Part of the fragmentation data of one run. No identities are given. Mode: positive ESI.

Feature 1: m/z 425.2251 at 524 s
Peak m/z & I(rel) \\
164.071 & 7 \\
208.095 & 5 \\
226.103 & 5 \\
240.121 & 47 \\
241.125 & 8 \\
325.172 & 15 \\
425.225 & 100 \\

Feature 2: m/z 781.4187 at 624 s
Peak m/z & I(rel) \\
411.209 & 2 \\
483.230 & 1 \\
520.259 & 2 \\
521.266 & 2 \\
582.296 & 6 \\
583.297 & 2 \\
682.349 & 14 \\
683.352 & 5 \\
781.418 & 100 \\

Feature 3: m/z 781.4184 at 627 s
Peak m/z & I(rel) \\
343.224 & 1 \\
411.209 & 2 \\
483.229 & 2 \\
520.262 & 2 \\
582.296 & 8 \\
583.301 & 2 \\
682.350 & 15 \\
683.354 & 4 \\
684.355 & 3 \\
781.419 & 100 \\

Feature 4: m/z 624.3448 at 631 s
Peak m/z & I(rel) \\
172.135 & 1 \\
236.126 & 1 \\
240.120 & 1 \\
312.141 & 9 \\
313.145 & 2 \\
363.187 & 7 \\
364.190 & 1 \\
407.215 & 2 \\
411.209 & 18 \\
412.211 & 3 \\
413.218 & 1 \\
425.224 & 1 \\
524.293 & 2 \\
525.276 & 1 \\
526.280 & 1 \\
540.006 & 1 \\
552.287 & 1 \\
622.026 & 3 \\
624.344 & 100 \\

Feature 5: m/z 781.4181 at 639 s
Peak m/z & I(rel) \\
411.210 & 6 \\
520.261 & 2 \\
524.672 & 3 \\
582.304 & 3 \\
610.330 & 4 \\
682.349 & 24 \\
683.350 & 9 \\
781.418 & 100 \\

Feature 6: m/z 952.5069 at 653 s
Peak m/z & I(rel) \\
343.221 & 5 \\
853.440 & 7 \\
854.446 & 7 \\
952.507 & 100 \\

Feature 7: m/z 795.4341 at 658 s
Peak m/z & I(rel) \\
343.226 & 2 \\
411.210 & 5 \\
534.277 & 3 \\
610.328 & 2 \\
795.434 & 100 \\

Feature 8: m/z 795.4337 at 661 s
Peak m/z & I(rel) \\
335.157 & 1 \\
343.221 & 1 \\
407.212 & 1 \\
411.209 & 3 \\
534.278 & 1 \\
610.329 & 1 \\
611.330 & 1 \\
795.435 & 100 \\

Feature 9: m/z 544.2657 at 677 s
Peak m/z & I(rel) \\
173.135 & 7 \\
200.952 & 4 \\
219.136 & 6 \\
243.139 & 4 \\
544.265 & 100 \\

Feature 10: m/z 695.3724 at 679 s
Peak m/z & I(rel) \\
399.248 & 3 \\
443.239 & 100 \\
444.242 & 26 \\
445.245 & 3 \\
555.326 & 3 \\
627.385 & 89 \\
628.388 & 27 \\
629.391 & 6 \\

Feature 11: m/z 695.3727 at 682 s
Peak m/z & I(rel) \\
207.135 & 2 \\
443.239 & 100 \\
444.242 & 27 \\
445.247 & 4 \\
555.327 & 4 \\
627.385 & 82 \\
628.389 & 27 \\
629.393 & 6 \\

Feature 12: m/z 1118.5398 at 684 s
Peak m/z & I(rel) \\
217.119 & 13 \\
226.952 & 4 \\
443.240 & 4 \\
627.386 & 9 \\
952.488 & 4 \\
991.479 & 4 \\
996.491 & 6 \\
1009.984 & 9 \\
1010.488 & 11 \\
1010.986 & 8 \\
1039.005 & 4 \\
1039.501 & 4 \\
1046.511 & 6 \\
1047.022 & 6 \\
1051.505 & 5 \\
1052.003 & 4 \\
1052.504 & 4 \\
1060.509 & 21 \\
1061.010 & 21 \\
1061.509 & 17 \\
1062.014 & 7 \\
1081.528 & 8 \\
1104.043 & 4 \\
1109.034 & 8 \\
1109.537 & 8 \\
1110.036 & 7 \\
1110.538 & 6 \\
1118.542 & 100 \\

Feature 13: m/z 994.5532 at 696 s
Peak m/z & I(rel) \\
200.129 & 1 \\
343.221 & 1 \\
344.226 & 1 \\
371.216 & 1 \\
534.277 & 1 \\
542.341 & 1 \\
543.344 & 1 \\
610.327 & 1 \\
713.429 & 1 \\
714.431 & 1 \\
781.416 & 2 \\
994.554 & 100 \\

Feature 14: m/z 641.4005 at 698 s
Peak m/z & I(rel) \\
327.192 & 3 \\
328.199 & 2 \\
399.247 & 3 \\
411.212 & 2 \\
443.239 & 100 \\
444.242 & 22 \\
445.246 & 6 \\
457.217 & 4 \\
457.253 & 4 \\
458.223 & 3 \\
459.233 & 9 \\
460.234 & 3 \\
555.326 & 4 \\
609.371 & 2 \\
641.400 & 25 \\

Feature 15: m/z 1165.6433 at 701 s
Peak m/z & I(rel) \\
343.221 & 1 \\
371.217 & 1 \\
514.310 & 2 \\
542.305 & 1 \\
713.431 & 1 \\
714.435 & 1 \\
884.522 & 1 \\
1165.643 & 100 \\

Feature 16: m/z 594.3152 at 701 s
Peak m/z & I(rel) \\
487.747 & 1 \\
534.276 & 1 \\
582.298 & 1 \\
591.306 & 2 \\
591.808 & 3 \\
592.311 & 1 \\
594.315 & 100 \\

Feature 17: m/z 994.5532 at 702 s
Peak m/z & I(rel) \\
226.952 & 1 \\
343.222 & 3 \\
371.217 & 2 \\
534.276 & 2 \\
714.433 & 1 \\
781.422 & 2 \\
992.538 & 2 \\
994.554 & 100 \\

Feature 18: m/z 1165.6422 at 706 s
Peak m/z & I(rel) \\
226.951 & 2 \\
343.222 & 3 \\
371.217 & 3 \\
443.237 & 2 \\
514.312 & 3 \\
515.309 & 2 \\
713.433 & 2 \\
1165.643 & 100 \\

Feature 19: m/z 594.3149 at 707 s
Peak m/z & I(rel) \\
591.803 & 4 \\
594.315 & 100 \\

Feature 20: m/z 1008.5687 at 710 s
Peak m/z & I(rel) \\
226.951 & 3 \\
795.430 & 2 \\
1008.569 & 100 \\

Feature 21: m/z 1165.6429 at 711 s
Peak m/z & I(rel) \\
343.223 & 3 \\
344.224 & 1 \\
371.216 & 2 \\
472.274 & 1 \\
542.341 & 2 \\
543.345 & 1 \\
570.335 & 1 \\
682.351 & 1 \\
713.430 & 2 \\
714.438 & 1 \\
715.435 & 1 \\
742.421 & 1 \\
781.413 & 1 \\
912.550 & 1 \\
913.565 & 1 \\
1083.637 & 1 \\
1165.644 & 100 \\

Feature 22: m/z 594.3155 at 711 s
Peak m/z & I(rel) \\
172.134 & 1 \\
411.249 & 2 \\
591.305 & 3 \\
591.811 & 3 \\
592.313 & 1 \\
594.315 & 100 \\

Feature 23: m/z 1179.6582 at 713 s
Peak m/z & I(rel) \\
200.954 & 1 \\
226.951 & 1 \\
343.223 & 1 \\
357.239 & 1 \\
371.217 & 2 \\
514.309 & 2 \\
542.306 & 1 \\
727.453 & 1 \\
898.534 & 1 \\
1179.659 & 100 \\

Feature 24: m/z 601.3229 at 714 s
Peak m/z & I(rel) \\
596.396 & 3 \\
597.397 & 2 \\
601.324 & 100 \\

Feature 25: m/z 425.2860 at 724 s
Peak m/z & I(rel) \\
425.286 & 100 \\
425.349 & 9 \\

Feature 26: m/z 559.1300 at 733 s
Peak m/z & I(rel) \\
207.032 & 6 \\
216.942 & 5 \\
223.062 & 7 \\
224.065 & 5 \\
225.061 & 6 \\
266.999 & 6 \\
268.999 & 5 \\
281.050 & 7 \\
282.052 & 6 \\
283.048 & 9 \\
355.068 & 6 \\
356.070 & 4 \\
357.066 & 8 \\
554.868 & 6 \\
559.130 & 100 \\

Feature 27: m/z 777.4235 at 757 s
Peak m/z & I(rel) \\
174.953 & 3 \\
443.240 & 3 \\
691.347 & 2 \\
705.366 & 3 \\
706.365 & 3 \\
733.395 & 3 \\
773.443 & 3 \\
774.438 & 4 \\
777.424 & 100 \\

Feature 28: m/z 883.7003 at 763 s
Peak m/z & I(rel) \\
158.964 & 4 \\
200.952 & 4 \\
881.704 & 39 \\
883.700 & 100 \\

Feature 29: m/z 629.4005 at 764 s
Peak m/z & I(rel) \\
429.225 & 2 \\
443.239 & 100 \\
444.242 & 22 \\
445.247 & 6 \\
629.400 & 10 \\

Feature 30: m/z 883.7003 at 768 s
Peak m/z & I(rel) \\
200.952 & 4 \\
226.950 & 3 \\
411.186 & 3 \\
881.706 & 32 \\
883.700 & 100 \\

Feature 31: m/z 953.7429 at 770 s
Peak m/z & I(rel) \\
158.967 & 4 \\
179.005 & 3 \\
193.054 & 4 \\
200.954 & 3 \\
226.952 & 6 \\
297.296 & 6 \\
301.215 & 3 \\
311.310 & 3 \\
411.187 & 3 \\
443.242 & 3 \\
529.425 & 3 \\
953.744 & 100 \\

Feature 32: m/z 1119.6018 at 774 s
Peak m/z & I(rel) \\
226.951 & 1 \\
329.207 & 1 \\
343.222 & 2 \\
344.226 & 1 \\
357.200 & 2 \\
371.216 & 1 \\
500.295 & 1 \\
514.311 & 2 \\
528.324 & 1 \\
529.326 & 1 \\
542.304 & 1 \\
542.339 & 1 \\
699.416 & 2 \\
700.419 & 1 \\
713.431 & 1 \\
714.437 & 1 \\
727.412 & 1 \\
870.505 & 1 \\
871.506 & 1 \\
884.520 & 1 \\
898.533 & 1 \\
899.535 & 1 \\
1069.625 & 4 \\
1070.627 & 4 \\
1071.633 & 2 \\
1097.620 & 1 \\
1114.652 & 1 \\
1119.602 & 100 \\

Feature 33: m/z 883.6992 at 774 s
Peak m/z & I(rel) \\
200.953 & 6 \\
226.951 & 3 \\
336.925 & 3 \\
411.186 & 4 \\
881.703 & 35 \\
883.701 & 100 \\

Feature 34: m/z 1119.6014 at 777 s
Peak m/z & I(rel) \\
158.965 & 2 \\
200.952 & 3 \\
226.951 & 4 \\
329.205 & 2 \\
343.223 & 2 \\
357.201 & 2 \\
371.219 & 3 \\
528.327 & 3 \\
556.316 & 2 \\
699.420 & 2 \\
700.419 & 2 \\
713.427 & 3 \\
870.505 & 3 \\
871.511 & 2 \\
898.545 & 3 \\
1051.605 & 2 \\
1069.623 & 3 \\
1070.624 & 7 \\
1097.625 & 3 \\
1119.602 & 100 \\

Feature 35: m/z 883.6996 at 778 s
Peak m/z & I(rel) \\
200.953 & 3 \\
226.952 & 2 \\
771.666 & 2 \\
881.704 & 41 \\
882.051 & 2 \\
883.700 & 100 \\

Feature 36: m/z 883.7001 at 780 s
Peak m/z & I(rel) \\
158.965 & 3 \\
200.952 & 2 \\
520.388 & 3 \\
783.682 & 2 \\
881.615 & 3 \\
881.703 & 44 \\
883.700 & 100 \\

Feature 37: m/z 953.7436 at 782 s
Peak m/z & I(rel) \\
200.953 & 4 \\
226.953 & 2 \\
297.296 & 2 \\
529.426 & 2 \\
530.424 & 3 \\
698.623 & 2 \\
953.744 & 100 \\

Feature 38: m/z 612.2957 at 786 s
Peak m/z & I(rel) \\
200.953 & 6 \\
336.927 & 3 \\
498.739 & 6 \\
499.240 & 3 \\
578.303 & 100 \\
578.804 & 57 \\
579.305 & 17 \\
579.808 & 6 \\
580.307 & 2 \\
609.338 & 2 \\

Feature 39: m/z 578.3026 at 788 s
Peak m/z & I(rel) \\
174.955 & 3 \\
200.953 & 2 \\
237.081 & 2 \\
242.941 & 1 \\
310.927 & 3 \\
378.915 & 2 \\
495.971 & 2 \\
542.275 & 1 \\
542.775 & 2 \\
575.292 & 2 \\
575.792 & 1 \\
578.302 & 100 \\

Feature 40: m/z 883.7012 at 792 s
Peak m/z & I(rel) \\
158.965 & 2 \\
200.952 & 2 \\
226.952 & 3 \\
529.427 & 1 \\
783.693 & 2 \\
881.704 & 45 \\
883.701 & 100 \\

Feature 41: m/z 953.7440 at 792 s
Peak m/z & I(rel) \\
158.966 & 1 \\
193.053 & 1 \\
200.952 & 3 \\
226.952 & 3 \\
297.297 & 4 \\
298.299 & 1 \\
315.307 & 1 \\
445.332 & 2 \\
529.424 & 2 \\
699.611 & 1 \\
949.817 & 1 \\
950.005 & 1 \\
950.823 & 2 \\
951.739 & 2 \\
953.743 & 100 \\

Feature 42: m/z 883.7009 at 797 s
Peak m/z & I(rel) \\
158.965 & 2 \\
200.954 & 2 \\
216.940 & 2 \\
226.952 & 3 \\
329.244 & 2 \\
439.218 & 2 \\
530.425 & 2 \\
771.677 & 2 \\
881.705 & 44 \\
883.701 & 100 \\

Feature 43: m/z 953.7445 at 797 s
Peak m/z & I(rel) \\
193.054 & 3 \\
200.952 & 4 \\
263.095 & 2 \\
297.295 & 6 \\
310.929 & 2 \\
311.313 & 3 \\
312.314 & 2 \\
329.242 & 3 \\
378.915 & 2 \\
439.219 & 3 \\
445.336 & 2 \\
529.430 & 3 \\
531.429 & 2 \\
617.183 & 2 \\
950.820 & 3 \\
953.744 & 100 \\

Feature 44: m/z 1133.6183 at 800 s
Peak m/z & I(rel) \\
172.135 & 1 \\
226.951 & 2 \\
343.222 & 3 \\
344.226 & 1 \\
371.217 & 2 \\
514.310 & 3 \\
515.315 & 1 \\
542.306 & 1 \\
542.342 & 2 \\
543.345 & 1 \\
713.434 & 2 \\
714.433 & 1 \\
741.428 & 1 \\
742.429 & 1 \\
884.519 & 1 \\
885.521 & 1 \\
912.549 & 1 \\
913.556 & 1 \\
1012.567 & 1 \\
1083.639 & 4 \\
1084.641 & 4 \\
1085.646 & 2 \\
1111.636 & 1 \\
1112.640 & 1 \\
1113.636 & 1 \\
1128.665 & 1 \\
1129.671 & 1 \\
1133.618 & 100 \\

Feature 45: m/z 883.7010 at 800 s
Peak m/z & I(rel) \\
158.965 & 2 \\
200.954 & 2 \\
226.953 & 3 \\
310.927 & 1 \\
352.913 & 1 \\
378.913 & 2 \\
413.214 & 2 \\
443.240 & 1 \\
519.387 & 2 \\
771.666 & 2 \\
772.667 & 3 \\
881.704 & 39 \\
883.702 & 100 \\

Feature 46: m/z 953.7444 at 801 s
Peak m/z & I(rel) \\
158.968 & 2 \\
179.001 & 1 \\
193.052 & 2 \\
200.954 & 2 \\
226.953 & 2 \\
227.222 & 1 \\
297.296 & 4 \\
311.313 & 2 \\
431.281 & 1 \\
446.337 & 1 \\
529.428 & 1 \\
530.425 & 2 \\
531.431 & 1 \\
697.616 & 1 \\
698.615 & 1 \\
951.826 & 1 \\
953.744 & 100 \\

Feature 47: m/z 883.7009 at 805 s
Peak m/z & I(rel) \\
158.965 & 2 \\
200.953 & 2 \\
226.953 & 2 \\
771.672 & 1 \\
881.705 & 40 \\
883.701 & 100 \\

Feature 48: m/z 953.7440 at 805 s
Peak m/z & I(rel) \\
179.002 & 1 \\
200.953 & 2 \\
226.952 & 4 \\
297.296 & 3 \\
315.309 & 1 \\
329.323 & 1 \\
445.333 & 2 \\
529.427 & 2 \\
530.431 & 1 \\
950.823 & 1 \\
951.885 & 1 \\
953.744 & 100 \\

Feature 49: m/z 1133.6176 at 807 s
Peak m/z & I(rel) \\
200.952 & 2 \\
226.951 & 5 \\
343.221 & 2 \\
344.223 & 1 \\
371.214 & 2 \\
372.220 & 1 \\
514.313 & 3 \\
515.309 & 1 \\
542.304 & 1 \\
542.340 & 1 \\
713.429 & 3 \\
714.435 & 2 \\
741.429 & 2 \\
742.428 & 2 \\
884.519 & 3 \\
885.523 & 1 \\
886.531 & 1 \\
912.553 & 1 \\
913.539 & 2 \\
1083.641 & 3 \\
1084.643 & 6 \\
1085.641 & 2 \\
1111.627 & 2 \\
1112.639 & 1 \\
1129.664 & 2 \\
1133.618 & 100 \\

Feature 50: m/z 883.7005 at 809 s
Peak m/z & I(rel) \\
193.054 & 2 \\
200.953 & 2 \\
226.951 & 2 \\
336.929 & 1 \\
529.426 & 1 \\
537.398 & 1 \\
772.673 & 2 \\
773.671 & 1 \\
783.683 & 2 \\
881.705 & 43 \\
883.701 & 100 \\

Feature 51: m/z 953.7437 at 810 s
Peak m/z & I(rel) \\
158.966 & 1 \\
179.002 & 1 \\
200.952 & 1 \\
226.952 & 2 \\
267.033 & 1 \\
277.149 & 1 \\
297.297 & 2 \\
298.298 & 1 \\
311.311 & 2 \\
381.386 & 1 \\
445.334 & 2 \\
519.313 & 1 \\
529.428 & 2 \\
530.429 & 1 \\
531.423 & 1 \\
953.744 & 100 \\

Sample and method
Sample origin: Streptomyces
Acquired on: Bruker maXis ESI Quadrupole TOF
Material: agar culture extract
Extract: methanol, solid phase extraction
Medium: YPM agar
